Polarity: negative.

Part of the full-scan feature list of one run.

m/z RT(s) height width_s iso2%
140.977 934 5.2e6 19 -
272.921 934 4.9e6 17 3
162.959 936 5.5e7 17 1
100.984 936 3.7e7 13 1
228.931 936 3.5e7 17 1
188.938 936 1.5e7 17 1
184.966 936 1.5e7 21 2
166.956 936 1.4e7 21 1
334.895 936 1.2e7 12 2
268.923 936 1.2e7 12 2
144.974 936 1.0e7 23 1
400.866 936 1.0e7 12 2
122.966 936 9.7e6 19 1
294.902 936 9.1e6 14 2
80.010 936 7.8e6 23 -
206.948 936 5.3e6 17 -
202.951 936 3.3e6 17 -
312.913 936 2.9e6 17 3
440.858 936 2.9e6 12 -
506.829 936 2.2e6 12 -
96.987 938 2.3e6 21 -
178.932 951 3.4e6 8 -
204.912 951 3.3e6 8 -
244.904 951 1.9e6 8 -
182.930 953 4.7e6 10 -
260.879 953 2.3e6 8 -
200.940 953 2.2e6 10 -
220.886 955 1.0e7 10 13
320.842 955 2.8e6 14 23
194.906 955 2.3e6 12 -
276.852 957 3.7e6 14 -
358.798 957 2.3e6 12 33
89.023 960 7.9e6 38 -
374.771 960 7.8e6 18 41
210.880 960 3.3e6 20 -
72.968 960 2.1e6 27 -
236.860 962 6.3e7 20 21
160.948 962 4.2e7 27 7
116.958 962 4.0e7 27 6
198.904 962 2.6e7 24 15
